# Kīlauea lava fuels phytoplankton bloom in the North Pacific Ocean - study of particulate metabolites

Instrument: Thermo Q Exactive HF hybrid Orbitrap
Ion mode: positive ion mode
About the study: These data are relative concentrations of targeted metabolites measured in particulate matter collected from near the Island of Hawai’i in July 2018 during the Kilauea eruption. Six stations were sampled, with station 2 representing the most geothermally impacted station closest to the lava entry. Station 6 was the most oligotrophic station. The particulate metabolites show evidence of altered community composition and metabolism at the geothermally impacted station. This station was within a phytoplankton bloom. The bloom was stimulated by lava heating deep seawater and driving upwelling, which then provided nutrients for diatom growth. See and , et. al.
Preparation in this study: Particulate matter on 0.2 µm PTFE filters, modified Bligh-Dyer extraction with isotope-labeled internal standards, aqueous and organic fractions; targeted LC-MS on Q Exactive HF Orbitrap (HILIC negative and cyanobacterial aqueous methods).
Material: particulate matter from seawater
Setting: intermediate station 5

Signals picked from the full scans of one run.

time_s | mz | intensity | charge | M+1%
559 | 111.0206 | 4.8e5 | - | -
559 | 102.0273 | 6.8e4 | - | -
559 | 135.0966 | 3.3e4 | - | -
559 | 165.9829 | 9.0e4 | - | -
559 | 102.0917 | 7.5e4 | - | -
559 | 197.0202 | 6.2e4 | - | -
559 | 302.2326 | 3.3e4 | - | -
559 | 156.9906 | 1.7e5 | - | -
559 | 141.9834 | 3.9e4 | - | -
560 | 225.0295 | 2.2e5 | - | -
560 | 209.0767 | 8.5e4 | - | -
560 | 102.0916 | 6.8e4 | - | -
560 | 198.0172 | 3.5e4 | - | -
561 | 321.2424 | 1.5e5 | 1 | 18
561 | 254.2479 | 8.8e4 | - | -
561 | 200.2372 | 4.5e4 | - | -
562 | 156.9906 | 1.5e5 | - | -
562 | 227.2006 | 7.0e4 | - | -
562 | 179.1260 | 4.0e4 | - | -
562 | 209.1900 | 3.7e4 | - | -
562 | 102.0916 | 6.5e4 | - | -
562 | 102.0258 | 5.6e4 | - | -
562 | 221.0767 | 3.4e4 | - | -
562 | 144.9680 | 3.3e4 | - | -
563 | 188.5634 | 2.0e5 | - | -
563 | 196.0169 | 8.5e5 | - | -
563 | 101.7687 | 3.7e4 | - | -
563 | 124.0429 | 1.1e5 | - | -
563 | 207.1744 | 4.5e4 | - | -
563 | 124.0451 | 4.0e4 | - | -
563 | 322.1691 | 3.8e4 | - | -
563 | 260.2220 | 3.7e4 | - | -
563 | 396.9569 | 3.5e4 | - | -
564 | 156.9841 | 6.5e5 | - | -
564 | 225.1849 | 9.9e4 | - | -
564 | 202.6146 | 6.6e4 | - | -
564 | 182.1015 | 5.7e4 | - | -
564 | 218.1571 | 3.7e4 | - | -
564 | 343.7721 | 3.7e4 | - | -
564 | 197.1901 | 1.3e5 | 1 | 15
564 | 265.1774 | 9.8e4 | - | -
564 | 189.1638 | 3.9e4 | - | -
564 | 188.5634 | 1.7e5 | - | -
564 | 179.1794 | 3.6e4 | - | -
565 | 297.2425 | 6.8e4 | - | -
565 | 183.9885 | 4.5e4 | - | -
565 | 325.2162 | 3.7e4 | - | -
565 | 102.3008 | 3.5e4 | - | -
565 | 102.0917 | 6.9e4 | - | -
565 | 220.0789 | 3.7e4 | - | -
565 | 222.6064 | 5.1e4 | - | -
565 | 107.0495 | 3.3e4 | - | -
566 | 295.1904 | 6.1e4 | - | -
566 | 200.9911 | 3.7e4 | - | -
567 | 110.5220 | 6.7e5 | - | -
567 | 156.9906 | 1.6e5 | - | -
567 | 288.2533 | 1.7e5 | 1 | 16
567 | 123.5453 | 1.2e5 | - | -
568 | 92.5228 | 3.5e4 | - | -
568 | 209.0766 | 6.2e4 | - | -
568 | 183.9882 | 4.1e4 | - | -
568 | 114.0174 | 3.6e4 | - | -
569 | 152.9949 | 2.7e5 | - | -
569 | 188.5634 | 2.2e5 | - | -
569 | 141.9835 | 3.6e4 | - | -
569 | 111.5221 | 4.6e4 | - | -
569 | 330.2639 | 4.1e4 | - | -
570 | 199.9880 | 6.7e5 | - | -
570 | 288.2897 | 5.5e4 | - | -
570 | 222.6067 | 4.0e4 | - | -
570 | 208.5751 | 6.6e5 | - | -
570 | 319.0537 | 2.3e5 | 1 | 14
570 | 215.0894 | 1.4e5 | - | -
570 | 321.2425 | 1.1e5 | - | -
570 | 189.0597 | 9.2e4 | - | -
570 | 148.1121 | 8.9e4 | - | -
570 | 102.0917 | 8.2e4 | - | -
570 | 380.0953 | 6.4e4 | - | -
570 | 197.0201 | 5.3e4 | - | -
570 | 129.0405 | 4.6e4 | - | -
570 | 262.0495 | 4.3e4 | - | -
570 | 167.5484 | 1.1e5 | - | -
570 | 102.0434 | 3.6e4 | - | -
570 | 317.0911 | 3.3e4 | - | -
571 | 199.1806 | 1.0e5 | - | -
571 | 216.0964 | 9.8e4 | - | -
571 | 227.2006 | 6.8e4 | - | -
571 | 274.0897 | 5.5e4 | - | -
571 | 160.0228 | 4.9e4 | - | -
571 | 209.1900 | 3.3e4 | - | -
571 | 95.0496 | 2.4e5 | - | -
571 | 239.1278 | 9.5e4 | - | -
571 | 209.0767 | 1.3e5 | - | -
571 | 370.0665 | 1.3e5 | - | -
572 | 274.9931 | 7.7e4 | - | -
572 | 159.0304 | 6.6e4 | - | -
572 | 172.1526 | 5.4e4 | - | -
572 | 196.5498 | 5.1e4 | - | -
572 | 111.5221 | 4.1e4 | - | -
572 | 222.6045 | 6.4e4 | - | -
573 | 183.9885 | 3.9e4 | - | -
573 | 90.0089 | 3.2e4 | - | -
573 | 172.9564 | 4.6e5 | 1 | 5
573 | 178.1227 | 2.2e5 | - | -
573 | 372.0635 | 5.5e4 | - | -
573 | 200.9912 | 3.5e4 | - | -
573 | 111.0206 | 4.4e5 | - | -
573 | 225.1849 | 5.8e4 | - | -
574 | 119.0856 | 3.3e4 | - | -
574 | 95.0496 | 2.4e5 | 1 | 9
574 | 211.1693 | 4.9e4 | - | -
574 | 209.0768 | 1.0e5 | - | -
574 | 101.7687 | 4.1e4 | - | -
574 | 102.3008 | 3.9e4 | - | -
574 | 147.0078 | 3.3e4 | - | -
575 | 156.9907 | 1.6e5 | - | -
575 | 102.0423 | 6.4e4 | - | -
575 | 199.9880 | 6.3e5 | - | -
575 | 223.0636 | 4.4e4 | - | -
575 | 135.0805 | 4.1e4 | - | -
576 | 432.2383 | 7.0e5 | 1 | 26
576 | 297.2425 | 9.8e4 | - | -
576 | 222.6050 | 6.4e4 | - | -
576 | 281.1385 | 4.5e4 | - | -
576 | 460.2696 | 3.4e5 | 1 | 29
576 | 119.0858 | 9.7e4 | - | -
576 | 437.1938 | 7.6e4 | - | -
577 | 111.5221 | 4.7e4 | - | -
577 | 95.0496 | 2.0e5 | - | -
577 | 169.0088 | 6.7e4 | - | -
577 | 267.1955 | 3.9e4 | - | -
577 | 156.9906 | 1.6e5 | - | -
577 | 200.9912 | 4.4e4 | - | -
578 | 258.2792 | 2.0e5 | 1 | 18
578 | 288.2897 | 8.4e4 | - | -
578 | 251.1642 | 2.4e5 | 1 | 15
578 | 188.5634 | 2.5e5 | - | -
579 | 102.0422 | 5.7e4 | - | -
579 | 110.5206 | 1.8e5 | - | -
579 | 313.2374 | 6.8e4 | - | -
579 | 102.0916 | 6.5e4 | - | -
579 | 131.0351 | 4.3e4 | - | -
579 | 183.9885 | 3.8e4 | - | -
579 | 101.9800 | 3.5e4 | - | -
580 | 103.0322 | 1.8e5 | - | -
580 | 141.9834 | 4.3e4 | - | -
580 | 158.9811 | 2.0e5 | - | -
580 | 167.5484 | 8.2e4 | - | -
581 | 174.0335 | 8.3e4 | - | -
581 | 233.1900 | 7.8e4 | - | -
581 | 197.0202 | 6.9e4 | - | -
581 | 122.5363 | 3.3e4 | - | -
581 | 179.0141 | 3.3e4 | - | -
581 | 293.2111 | 6.9e4 | - | -
581 | 275.1642 | 4.5e4 | - | -
582 | 102.0258 | 5.3e4 | - | -
582 | 276.9889 | 4.2e4 | - | -
582 | 209.5730 | 3.9e4 | - | -
582 | 257.1536 | 3.7e4 | - | -
582 | 273.1851 | 4.2e4 | - | -
582 | 282.2064 | 3.9e4 | - | -
582 | 95.0490 | 1.6e5 | - | -
582 | 99.0140 | 3.4e4 | - | -
583 | 199.9880 | 5.6e5 | - | -
583 | 102.0917 | 7.2e4 | - | -
583 | 156.9906 | 1.7e5 | - | -
584 | 325.2011 | 6.1e4 | - | -
584 | 222.6052 | 6.0e4 | - | -
584 | 200.9911 | 4.9e4 | - | -
584 | 95.0496 | 1.7e5 | - | -
584 | 214.2531 | 8.5e4 | - | -
585 | 149.0598 | 8.2e4 | - | -
585 | 102.0917 | 7.3e4 | - | -
585 | 212.9860 | 4.0e4 | - | -
585 | 125.0455 | 5.6e4 | - | -
585 | 218.1572 | 4.0e4 | - | -
586 | 99.0141 | 4.2e4 | - | -
586 | 122.5580 | 3.3e4 | - | -
586 | 275.1643 | 4.3e4 | - | -
587 | 295.1905 | 4.8e4 | - | -
587 | 196.0069 | 3.3e4 | - | -
587 | 111.0206 | 4.3e5 | - | -
587 | 123.0459 | 3.1e5 | - | -
588 | 156.9907 | 1.7e5 | - | -
588 | 293.2112 | 8.7e4 | - | -
588 | 197.0200 | 5.8e4 | - | -
588 | 111.5222 | 4.0e4 | - | -
588 | 304.2846 | 3.9e4 | - | -
588 | 285.2060 | 3.9e4 | - | -
588 | 102.0917 | 7.5e4 | - | -
588 | 222.6049 | 6.0e4 | - | -
588 | 311.2218 | 4.9e4 | - | -
589 | 332.2796 | 3.5e4 | - | -
589 | 103.9559 | 2.1e5 | - | -
589 | 275.2007 | 3.9e4 | - | -
591 | 140.0150 | 8.7e4 | - | -
591 | 141.9835 | 4.5e4 | - | -
591 | 209.0768 | 8.0e4 | - | -
591 | 111.5220 | 4.0e4 | - | -
591 | 220.0789 | 3.5e4 | - | -
592 | 102.0917 | 8.0e4 | - | -
592 | 123.5475 | 4.5e4 | - | -
592 | 234.1620 | 3.6e4 | - | -
592 | 280.1909 | 2.1e5 | 1 | 16
592 | 181.0478 | 1.6e5 | - | -
592 | 179.1431 | 4.1e4 | - | -
592 | 163.0013 | 3.4e4 | - | -
593 | 209.1537 | 3.4e4 | - | -
593 | 102.0258 | 6.3e4 | - | -
593 | 267.1720 | 4.2e4 | - | -
594 | 215.9800 | 2.5e5 | 1 | 9
594 | 199.9880 | 5.9e5 | 1 | 7
594 | 102.0423 | 5.6e4 | - | -
594 | 122.5581 | 3.4e4 | - | -
594 | 156.9907 | 1.5e5 | - | -
594 | 202.6148 | 3.7e4 | - | -
594 | 197.1902 | 3.6e4 | - | -
595 | 225.1850 | 5.0e4 | - | -
595 | 200.2009 | 6.0e4 | - | -
595 | 183.9883 | 3.4e4 | - | -
596 | 257.2112 | 6.3e4 | - | -
597 | 92.5228 | 3.5e4 | - | -
598 | 197.0202 | 5.5e4 | - | -
598 | 111.5222 | 4.2e4 | - | -
599 | 277.1799 | 2.2e5 | 1 | 18
599 | 156.9907 | 1.4e5 | - | -
599 | 167.5485 | 8.7e4 | - | -
599 | 372.2745 | 5.3e4 | - | -
599 | 122.5582 | 3.3e4 | - | -
599 | 295.1905 | 2.2e5 | 1 | 20
599 | 188.5635 | 2.0e5 | - | -
599 | 349.1987 | 4.0e4 | - | -
599 | 102.3008 | 3.6e4 | - | -
599 | 327.2167 | 3.6e4 | - | -
599 | 111.0206 | 4.2e5 | - | -
599 | 141.0139 | 9.1e4 | - | -
599 | 366.2407 | 5.2e4 | - | -
599 | 331.2035 | 4.6e4 | - | -
599 | 349.2141 | 4.2e4 | - | -
600 | 209.0768 | 9.6e4 | - | -
600 | 169.0088 | 5.5e4 | - | -
600 | 102.0424 | 5.5e4 | - | -
600 | 237.1486 | 1.7e5 | 1 | 14
600 | 274.0897 | 4.8e4 | - | -
601 | 131.0350 | 3.8e4 | - | -
601 | 274.0356 | 3.6e4 | - | -
601 | 113.0171 | 3.6e4 | - | -
601 | 156.9906 | 1.4e5 | - | -
602 | 102.0261 | 5.0e4 | - | -
602 | 102.0917 | 8.2e4 | - | -
602 | 315.1956 | 7.1e4 | - | -
602 | 302.3054 | 2.5e5 | - | -
602 | 295.2269 | 1.9e5 | 1 | 24
602 | 277.2163 | 9.4e4 | 1 | 25
602 | 104.0090 | 4.1e4 | - | -
603 | 188.5635 | 1.9e5 | - | -
603 | 103.0376 | 1.0e5 | - | -
603 | 102.0424 | 5.4e4 | - | -
604 | 278.1115 | 3.2e4 | - | -
604 | 183.9886 | 4.0e4 | - | -
605 | 149.0234 | 3.3e5 | 1 | 9
605 | 279.1593 | 9.1e4 | 1 | 24
605 | 111.0206 | 4.4e5 | - | -
605 | 190.0499 | 5.7e4 | - | -
605 | 114.0174 | 4.0e4 | - | -
606 | 102.0917 | 8.6e4 | - | -
606 | 215.9801 | 2.3e5 | - | -
606 | 197.0202 | 5.4e4 | - | -
606 | 90.0089 | 3.5e4 | - | -
606 | 169.0088 | 5.9e4 | - | -
607 | 223.2057 | 4.6e4 | - | -
607 | 269.2112 | 2.1e5 | 1 | 22
607 | 156.9907 | 1.4e5 | - | -
607 | 111.0235 | 4.0e4 | - | -
607 | 115.0591 | 3.5e4 | - | -
607 | 155.1067 | 6.0e4 | - | -
607 | 251.2006 | 5.9e4 | - | -
607 | 109.5244 | 5.7e4 | - | -
607 | 131.0351 | 3.8e4 | - | -
608 | 188.5635 | 1.7e5 | - | -
608 | 349.2141 | 7.5e4 | - | -
608 | 111.5221 | 4.0e4 | - | -
608 | 331.2034 | 7.3e4 | - | -
609 | 222.6055 | 6.0e4 | - | -
609 | 255.2319 | 3.5e4 | - | -
609 | 183.9882 | 3.5e4 | - | -
609 | 111.0206 | 4.2e5 | - | -
609 | 349.2738 | 4.5e4 | - | -
610 | 268.8813 | 5.6e4 | - | -
610 | 342.1916 | 4.0e4 | - | -
611 | 239.1642 | 9.2e4 | - | -
611 | 102.0917 | 7.9e4 | - | -
611 | 199.9880 | 5.3e5 | 1 | 5
611 | 258.2792 | 2.2e5 | 1 | 16
612 | 156.9907 | 1.5e5 | - | -
613 | 325.2374 | 1.9e5 | 1 | 20
613 | 307.2268 | 1.0e5 | - | -
613 | 183.9885 | 3.3e4 | - | -
613 | 111.0206 | 4.1e5 | - | -
613 | 366.2408 | 6.2e4 | - | -
613 | 131.0350 | 3.4e4 | - | -
614 | 141.9835 | 5.0e4 | - | -
615 | 197.0202 | 5.8e4 | - | -
615 | 219.6069 | 4.9e4 | - | -
615 | 221.1173 | 3.1e5 | 1 | 14
615 | 147.0440 | 1.6e5 | - | -
615 | 165.0547 | 9.1e4 | - | -
615 | 258.2429 | 4.8e4 | - | -
615 | 304.6904 | 4.0e4 | - | -
615 | 259.1694 | 7.1e4 | - | -
615 | 203.1067 | 5.9e4 | - | -
615 | 240.1202 | 4.7e4 | - | -
617 | 111.0204 | 3.7e5 | - | -
617 | 399.2509 | 1.0e5 | - | -
617 | 183.9880 | 3.3e4 | - | -
619 | 222.6051 | 5.7e4 | - | -
619 | 111.5220 | 3.7e4 | - | -
619 | 199.9880 | 5.5e5 | - | -
619 | 156.9907 | 1.5e5 | - | -
619 | 102.0425 | 4.9e4 | - | -
619 | 305.2688 | 4.8e4 | - | -
620 | 322.2954 | 5.5e4 | - | -
620 | 327.2507 | 5.0e4 | - | -
620 | 261.2426 | 4.0e4 | - | -
620 | 101.7687 | 3.5e4 | - | -
621 | 111.0206 | 4.6e5 | - | -
621 | 188.5635 | 1.8e5 | - | -
621 | 169.0088 | 5.3e4 | - | -
621 | 95.0496 | 1.6e5 | - | -
621 | 102.0917 | 9.6e4 | - | -
621 | 111.5380 | 5.2e4 | - | -
621 | 163.0754 | 8.6e4 | - | -
621 | 292.9593 | 5.8e4 | - | -
621 | 320.0571 | 3.4e4 | - | -
622 | 188.5635 | 2.4e5 | - | -
622 | 209.0768 | 1.0e5 | - | -
622 | 167.5484 | 9.8e4 | - | -
622 | 102.0422 | 5.4e4 | - | -
622 | 274.0897 | 4.9e4 | - | -
622 | 195.0317 | 4.9e4 | - | -
622 | 190.0582 | 4.4e4 | - | -
622 | 262.0496 | 3.5e4 | - | -
622 | 109.0227 | 4.8e5 | 1 | 4
622 | 95.0496 | 1.6e5 | - | -
622 | 323.8833 | 8.3e4 | - | -
622 | 187.1264 | 5.7e4 | - | -
622 | 228.2323 | 5.4e4 | - | -
623 | 111.5223 | 4.7e4 | - | -
623 | 199.0537 | 4.6e4 | - | -
623 | 214.9862 | 5.5e4 | - | -
623 | 293.1748 | 1.2e5 | 1 | 30
623 | 372.0634 | 4.4e4 | - | -
623 | 188.5635 | 2.3e5 | - | -
623 | 156.9907 | 1.4e5 | - | -
623 | 131.0351 | 4.3e4 | - | -
624 | 196.5497 | 4.3e4 | - | -
624 | 147.0309 | 4.5e5 | - | -
624 | 271.2269 | 3.1e5 | 1 | 17
624 | 278.9102 | 9.5e4 | - | -
624 | 102.0258 | 5.2e4 | - | -
625 | 167.5484 | 8.6e4 | - | -
626 | 222.6053 | 5.9e4 | - | -
627 | 102.0917 | 8.8e4 | - | -
627 | 219.1745 | 4.7e4 | - | -
628 | 249.1850 | 2.6e5 | 1 | 18
628 | 197.0201 | 5.7e4 | - | -
629 | 209.0768 | 9.4e4 | - | -
629 | 111.5411 | 2.8e5 | - | -
629 | 266.8843 | 5.8e4 | - | -
630 | 242.2843 | 1.8e5 | 1 | 17
630 | 123.5506 | 1.0e5 | - | -
630 | 399.1228 | 3.3e4 | - | -
630 | 235.1694 | 6.0e5 | 1 | 15
630 | 188.5635 | 2.3e5 | - | -
630 | 321.2425 | 1.3e5 | 1 | 27
630 | 219.1149 | 3.5e4 | - | -
631 | 99.0142 | 3.8e4 | - | -
631 | 102.0426 | 5.2e4 | - | -
631 | 200.9912 | 3.4e4 | - | -
631 | 101.7687 | 3.4e4 | - | -
632 | 103.0344 | 4.0e4 | - | -
633 | 111.0206 | 4.2e5 | - | -
633 | 103.9559 | 2.2e5 | - | -
633 | 222.6064 | 5.9e4 | - | -
633 | 123.0406 | 8.9e5 | - | -
633 | 95.0496 | 1.4e5 | - | -
633 | 156.9907 | 1.4e5 | - | -
634 | 215.9800 | 2.6e5 | - | -
634 | 188.5634 | 1.7e5 | - | -
634 | 102.0917 | 7.6e4 | - | -
634 | 122.5578 | 3.4e4 | - | -
634 | 144.9964 | 3.3e4 | - | -
634 | 199.9881 | 5.0e5 | - | -
634 | 327.0782 | 4.0e5 | 1 | 22
635 | 326.1968 | 1.0e5 | - | -
635 | 342.8124 | 5.5e4 | - | -
635 | 125.0381 | 1.4e5 | - | -
635 | 194.0215 | 5.8e4 | - | -
635 | 99.0142 | 3.3e4 | - | -
636 | 102.0917 | 7.4e4 | - | -
